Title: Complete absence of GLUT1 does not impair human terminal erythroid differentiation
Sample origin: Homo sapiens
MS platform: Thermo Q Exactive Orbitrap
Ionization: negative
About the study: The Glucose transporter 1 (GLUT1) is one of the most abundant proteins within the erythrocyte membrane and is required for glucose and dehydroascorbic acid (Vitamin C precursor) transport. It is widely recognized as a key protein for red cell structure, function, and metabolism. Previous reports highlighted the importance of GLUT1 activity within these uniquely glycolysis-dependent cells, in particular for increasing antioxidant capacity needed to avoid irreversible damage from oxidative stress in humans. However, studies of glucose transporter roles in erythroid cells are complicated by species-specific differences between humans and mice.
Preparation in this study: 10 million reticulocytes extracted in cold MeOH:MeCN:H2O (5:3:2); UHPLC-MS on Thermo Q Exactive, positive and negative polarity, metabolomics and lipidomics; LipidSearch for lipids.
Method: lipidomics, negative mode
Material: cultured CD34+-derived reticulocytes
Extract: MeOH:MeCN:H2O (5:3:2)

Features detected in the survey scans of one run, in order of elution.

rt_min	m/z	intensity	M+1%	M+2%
0.69	391.208	4.9e4	-	-
0.69	160.934	4.4e4	-	-
0.69	321.064	3.7e4	-	-
0.69	263.066	3.1e4	-	-
0.69	202.029	3.1e4	-	-
0.69	405.091	3.0e4	-	-
0.69	323.088	3.0e4	-	-
0.69	367.122	2.7e4	-	-
0.69	139.050	2.3e4	-	-
0.69	383.100	1.9e4	-	-
0.69	261.075	1.9e4	-	-
0.69	227.140	1.8e4	-	-
0.69	226.144	1.7e4	-	-
0.69	1177.177	1.6e4	-	-
0.70	301.097	1.1e5	-	-
0.70	319.070	1.0e5	-	-
0.70	320.069	9.2e4	-	-
0.70	161.893	5.1e4	-	-
0.70	211.094	4.3e4	-	-
0.70	325.178	4.1e4	-	-
0.70	201.149	3.8e4	-	-
0.70	126.055	3.0e4	-	-
0.70	593.122	2.8e4	-	-
0.70	299.186	2.8e4	-	-
0.70	402.070	2.4e4	-	-
0.70	199.097	2.2e4	-	-
0.70	296.023	2.1e4	-	-
0.70	401.073	2.1e4	-	-
0.70	176.959	1.9e4	-	-
0.70	228.085	1.5e4	-	-
0.71	195.113	5.3e4	-	-
0.71	209.129	4.7e4	-	-
0.71	202.903	4.3e4	-	-
0.71	158.081	2.5e4	-	-
0.71	131.070	2.4e4	-	-
0.71	212.129	2.4e4	-	-
0.71	169.061	2.2e4	-	-
0.71	154.050	2.1e4	-	-
0.71	137.034	2.0e4	-	-
0.71	323.150	1.7e4	-	-
0.71	284.162	1.6e4	-	-
0.71	210.113	1.6e4	-	-
0.71	162.939	1.5e4	-	-
0.71	195.077	1.5e4	-	-
0.71	1116.211	1.4e4	-	-
0.71	662.102	1.3e4	-	-
0.72	170.093	1.2e4	-	-
0.72	160.051	1.2e4	-	-
0.72	327.181	4.9e4	-	-
0.72	249.149	3.6e4	-	-
0.72	143.117	2.9e4	-	-
0.72	270.216	1.6e4	-	-
0.73	143.113	1.3e5	-	-
0.73	220.109	3.0e4	-	-
0.73	141.021	2.8e4	-	-
0.73	133.039	2.1e4	-	-
0.73	237.149	1.8e4	-	-
0.73	1028.159	1.7e4	-	-
0.73	249.135	1.5e4	-	-
0.74	247.170	1.2e5	19	-
0.74	192.853	1.3e4	-	-
0.74	173.071	1.3e4	-	-
0.74	213.908	1.7e4	-	-
0.74	241.056	1.5e4	-	-
0.74	239.129	1.5e4	-	-
0.74	464.301	1.4e4	-	-
0.74	273.135	1.2e4	-	-
0.74	337.083	1.1e4	-	-
0.75	202.098	3.3e4	-	-
0.75	189.979	1.2e4	-	-
0.76	252.135	1.8e4	-	-
0.76	235.145	1.3e4	-	-
0.76	301.121	1.9e4	-	-
0.76	168.113	1.8e4	-	-
0.76	215.128	1.2e4	-	-
0.77	163.087	6.0e4	-	-
0.77	252.100	3.9e4	-	-
0.77	231.125	2.2e4	-	-
0.77	150.055	1.9e4	-	-
0.77	174.113	1.8e4	-	-
0.77	662.101	1.3e4	-	-
0.78	143.114	6.2e4	-	-
0.78	152.034	3.0e4	-	-
0.78	193.109	1.9e4	-	-
0.78	269.151	4.4e4	-	-
0.78	164.071	2.6e4	-	-
0.78	159.067	2.4e4	-	-
0.78	131.060	2.0e4	-	-
0.78	177.077	2.0e4	-	-
0.78	166.061	1.8e4	-	-
0.78	157.051	1.8e4	-	-
0.78	219.125	1.8e4	-	-
0.78	223.108	1.7e4	-	-
0.78	238.119	1.7e4	-	-
0.78	179.101	1.6e4	-	-
0.78	247.120	1.5e4	-	-
0.78	196.097	1.4e4	-	-
0.78	175.062	1.3e4	-	-
0.78	218.093	1.3e4	-	-
0.79	164.082	1.0e5	-	-
0.79	127.086	8.0e4	-	-
0.79	183.113	7.6e4	-	-
0.79	125.071	6.3e4	-	-
0.79	197.093	4.8e4	-	-
0.79	148.050	4.2e4	-	-
0.79	331.153	3.7e4	-	-
0.79	154.097	2.6e4	-	-
0.79	311.150	2.1e4	-	-
0.79	270.146	1.9e4	-	-
0.79	145.051	1.6e4	-	-
0.79	308.916	1.1e4	-	-
0.80	140.071	8.9e4	-	-
0.80	211.108	6.9e4	-	-
0.80	176.082	6.0e4	-	-
0.80	236.140	3.8e4	-	-
0.80	311.177	3.5e4	-	-
0.80	205.109	3.3e4	-	-
0.80	174.066	3.0e4	-	-
0.80	213.124	2.3e4	-	-
0.80	177.102	2.3e4	-	-
0.80	347.127	2.1e4	-	-
0.80	266.151	1.6e4	-	-
0.80	219.113	1.6e4	-	-
0.80	260.141	1.4e4	-	-
0.80	285.026	1.1e4	-	-
0.80	207.113	4.1e4	-	-
0.80	212.104	3.5e4	-	-
0.80	141.066	3.0e4	-	-
0.80	196.108	2.5e4	-	-
0.80	136.050	2.3e4	-	-
0.80	180.077	2.2e4	-	-
0.80	147.066	1.9e4	-	-
0.80	237.124	1.8e4	-	-
0.80	232.109	1.7e4	-	-
0.80	241.155	1.3e4	-	-
0.80	1115.211	1.3e4	-	-
0.81	138.066	1.8e4	-	-
0.82	174.860	1.5e5	-	-
0.82	231.175	1.2e5	17	-
0.82	239.128	1.4e4	-	-
0.82	178.098	1.5e5	-	-
0.82	149.071	9.5e4	-	-
0.82	263.165	8.5e4	15	-
0.82	307.155	4.8e4	26	-
0.82	139.087	4.0e4	-	-
0.82	222.124	3.6e4	-	-
0.82	184.858	3.5e4	-	-
0.82	189.077	1.9e4	-	-
0.82	301.144	1.4e4	-	-
0.82	233.104	1.3e4	-	-
0.83	135.055	3.1e4	-	-
0.83	216.124	2.5e4	-	-
0.83	156.066	2.2e4	-	-
0.83	279.160	2.0e4	-	-
0.83	202.108	1.7e4	-	-
0.83	226.119	1.5e4	-	-
0.83	271.191	1.4e4	-	-
0.85	745.138	1.3e4	-	-
0.85	213.847	1.3e4	-	-
0.85	327.181	7.4e4	17	-
0.85	257.151	2.1e4	-	-
0.86	159.014	1.5e4	-	-
0.87	225.149	4.9e4	-	-
0.87	172.097	3.4e4	-	-
0.87	179.859	9.8e4	-	-
0.87	209.849	5.9e4	-	-
0.87	151.087	5.7e4	-	-
0.87	132.055	4.3e4	-	-
0.87	210.124	2.7e4	-	-
0.87	251.165	2.3e4	-	-
0.87	238.156	1.4e4	-	-
0.87	297.171	1.4e4	-	-
0.87	221.104	1.4e4	-	-
0.87	311.223	1.3e4	-	-
0.87	284.030	1.1e4	-	-
0.88	206.850	5.1e4	-	-
0.88	237.103	1.5e4	-	-
0.88	234.158	1.4e4	-	-
0.88	239.201	1.4e4	-	-
0.88	142.086	1.2e4	-	-
0.88	206.129	1.2e4	-	-
0.89	176.858	1.1e5	-	-
0.89	295.155	2.2e4	-	-
0.89	163.060	1.6e4	-	-
0.89	201.077	1.2e4	-	-
0.89	167.070	1.2e4	-	-
0.89	132.044	1.2e4	-	-
0.89	211.846	1.0e4	-	-
0.89	407.148	1.8e4	-	-
0.89	893.155	1.1e4	-	-
0.89	241.109	1.0e4	-	-
0.90	391.174	6.6e4	23	-
0.90	409.096	2.5e4	-	-
0.90	372.166	2.1e4	-	-
0.90	216.114	1.4e4	-	-
0.91	150.888	2.5e4	-	-
0.91	173.081	1.6e4	-	-
0.91	227.129	1.4e4	-	-
0.91	189.979	1.2e4	-	-
0.92	207.138	2.7e4	-	-
0.92	265.181	4.9e4	-	-
0.92	146.024	1.5e4	-	-
0.93	267.160	1.7e4	-	-
0.93	141.190	1.6e4	-	-
0.93	153.091	1.1e4	-	-
0.93	289.145	5.2e4	-	-
0.93	229.180	2.0e4	-	-
0.93	237.471	1.6e4	-	-
0.93	1177.178	1.4e4	-	-
0.94	249.113	1.5e5	-	-
0.94	673.410	5.0e4	41	-
0.96	375.158	7.0e4	-	-
0.96	181.856	3.4e4	-	-
0.96	146.071	2.6e4	-	-
0.96	215.165	2.6e4	-	-
0.96	140.082	2.0e4	-	-
0.96	172.829	1.9e4	-	-
0.96	228.124	1.9e4	-	-
0.96	216.848	1.5e4	-	-
0.97	178.858	1.6e5	-	-
0.97	182.861	1.0e5	-	-
0.97	182.856	9.2e4	-	-
0.97	212.849	9.0e4	-	-
0.97	169.122	6.4e4	-	-
0.97	292.651	4.9e4	-	-
0.97	208.848	4.8e4	-	-
0.97	270.207	3.6e4	-	-
0.98	180.855	6.2e4	-	-
0.98	277.093	4.6e4	-	-
0.98	132.899	4.4e4	-	-
0.98	182.093	3.3e4	-	-
0.98	187.097	2.8e4	-	-
0.98	255.135	2.8e4	-	-
0.98	224.165	2.6e4	-	-
0.98	183.077	2.6e4	-	-
0.98	478.198	2.0e4	-	-
0.98	197.154	1.5e5	-	-
0.98	241.144	1.2e5	-	-
0.98	153.102	1.2e5	-	-
0.98	143.045	1.1e5	-	-
0.98	167.082	7.4e4	-	-
0.98	413.135	5.3e4	-	-
0.98	214.851	4.3e4	-	-
0.98	214.846	3.9e4	-	-
0.98	144.065	3.9e4	-	-
0.98	193.098	3.8e4	-	-
0.98	471.055	3.8e4	-	-
0.98	743.140	3.5e4	59	-
0.98	315.158	3.5e4	-	-
0.98	170.081	3.3e4	-	-
0.98	377.156	3.2e4	-	-
0.98	197.129	3.2e4	-	-
0.98	224.140	3.1e4	-	-
0.98	171.113	2.9e4	-	-
0.98	250.120	2.7e4	-	-
0.98	188.128	2.7e4	-	-
0.98	207.102	2.3e4	-	-
0.98	165.102	2.3e4	-	-
0.98	286.166	2.3e4	-	-
0.98	191.082	2.3e4	-	-
0.98	159.102	2.3e4	-	-
0.98	231.135	2.2e4	-	-
0.98	198.856	2.2e4	-	-
0.98	168.066	2.0e4	-	-
0.98	202.987	1.8e4	-	-
0.98	240.870	1.8e4	-	-
0.99	185.555	1.7e5	-	-
0.99	356.172	1.6e5	23	-
0.99	457.182	1.5e5	38	-
0.99	378.153	1.3e5	26	-
0.99	361.164	7.2e4	-	-
0.99	177.091	7.0e4	-	-
0.99	609.341	6.9e4	50	-
0.99	205.122	5.5e4	-	-
0.99	202.029	5.0e4	-	-
0.99	397.161	3.5e4	-	-
0.99	167.107	3.4e4	-	-
0.99	294.193	3.3e4	-	-
0.99	433.137	3.3e4	-	-
0.99	409.116	3.2e4	-	-
0.99	369.105	2.9e4	-	-
0.99	184.051	2.9e4	-	-
0.99	245.093	2.5e4	-	-
0.99	468.056	2.1e4	-	-
0.99	321.090	1.9e4	-	-
0.99	235.120	1.9e4	-	-
0.99	205.098	1.8e4	-	-
0.99	284.030	1.4e4	-	-
1.00	291.160	1.9e5	22	87
1.00	135.894	1.2e5	-	-
1.00	367.107	8.1e4	-	-
1.00	410.114	7.0e4	-	-
1.00	473.239	6.7e4	-	-
1.00	210.848	6.6e4	-	-
1.00	473.156	4.7e4	-	-
1.00	451.165	4.3e4	-	-
1.00	219.175	4.3e4	-	-
1.00	223.145	3.3e4	-	-
1.00	211.170	2.8e4	-	-
1.00	435.187	2.7e4	-	-
1.00	377.208	2.6e4	-	-
1.00	190.855	2.5e4	-	-
1.00	325.166	2.4e4	-	-
1.00	562.906	2.2e4	-	-
1.00	272.089	1.9e4	-	-
1.00	243.124	1.6e4	-	-
1.00	296.053	1.6e4	-	-
1.01	218.094	5.8e4	-	-
1.01	137.891	5.6e4	-	-
1.01	297.244	4.7e4	-	-
1.01	238.089	4.0e4	-	-
1.01	579.026	2.3e4	-	-
1.01	250.156	2.2e4	-	-
1.01	275.165	2.2e4	-	-
1.01	180.102	2.0e4	-	-
1.01	469.055	1.6e4	-	-
1.01	177.859	1.8e5	-	-
1.01	320.062	1.1e5	-	-
1.01	297.171	4.6e4	-	-
1.01	179.856	4.2e4	-	-
1.01	211.850	4.0e4	-	-
1.01	194.853	3.0e4	-	-
1.01	968.194	2.8e4	-	-
1.01	412.075	2.8e4	-	-
1.01	1028.159	2.3e4	-	-
1.01	337.016	2.1e4	-	-
1.02	211.929	8.4e4	-	-
1.02	1117.207	2.4e4	-	-
1.02	250.145	2.2e4	-	-
1.02	154.868	1.9e4	-	-
1.02	1115.211	1.6e4	-	-
1.02	193.065	1.6e4	-	-
1.03	210.931	5.6e4	-	-
1.03	237.079	4.4e4	-	-
1.03	167.833	3.2e4	-	-
1.03	399.979	2.2e4	-	-
1.04	328.059	6.3e4	-	-
1.04	237.081	4.7e4	-	-
1.04	240.051	4.6e4	-	-
1.04	259.073	4.0e4	-	-
1.04	401.097	3.7e4	-	-
1.04	174.992	3.4e4	-	-
1.04	212.927	2.6e4	-	-
1.04	357.050	2.3e4	-	-
1.04	203.904	1.9e4	-	-
1.04	195.855	1.7e4	-	-
1.04	157.862	1.7e4	-	-
1.04	171.077	1.5e4	-	-
1.04	153.867	1.5e5	-	-
1.04	295.050	1.5e5	-	-
1.04	217.029	1.3e5	-	-
1.04	165.836	9.4e4	-	-
1.04	163.839	9.3e4	-	-
1.04	211.075	8.6e4	-	-
1.04	322.069	7.5e4	-	-
1.04	278.981	5.1e4	-	-
1.04	196.854	4.5e4	-	-
1.04	216.035	3.7e4	-	-
1.04	662.101	3.1e4	-	-
1.04	540.054	2.9e4	-	-
1.04	193.854	2.8e4	-	-
1.04	141.021	2.3e4	-	-
1.04	136.050	2.1e4	-	-
1.04	166.050	2.0e4	-	-
1.04	144.865	1.8e4	-	-
1.04	138.018	1.7e4	-	-
1.04	565.047	1.7e4	-	-
1.04	157.993	1.3e4	-	-
1.05	155.864	9.5e4	-	-
1.05	354.061	7.5e4	-	-
1.05	606.074	4.8e4	-	-
1.05	242.051	3.3e4	-	-
1.05	209.059	2.1e4	-	-
1.05	252.074	2.1e4	-	-
1.05	254.089	1.9e4	-	-
1.05	180.077	1.6e4	-	-
1.05	261.978	1.5e4	-	-
1.05	235.120	1.4e4	-	-
1.05	180.113	1.3e4	-	-
1.05	196.097	1.2e4	-	-
1.06	335.089	2.7e4	-	-
1.06	191.082	2.2e4	-	-
1.06	190.859	2.1e4	-	-
1.06	205.065	1.8e4	-	-
1.06	179.093	1.5e4	-	-
1.06	262.156	1.5e4	-	-
1.06	166.061	1.2e4	-	-
1.07	209.118	2.5e4	-	-
1.07	141.011	1.4e4	-	-
1.07	562.906	1.3e4	-	-
1.07	234.158	1.2e4	-	-
1.07	286.203	6.7e4	-	-
1.07	168.835	2.4e4	-	-
1.07	318.228	1.8e4	-	-
1.07	237.973	1.5e4	-	-
1.08	226.181	7.2e4	-	-
1.08	164.020	4.5e4	-	-
1.08	170.832	3.6e4	-	-
1.08	321.132	2.3e4	-	-
1.08	307.191	2.1e4	-	-
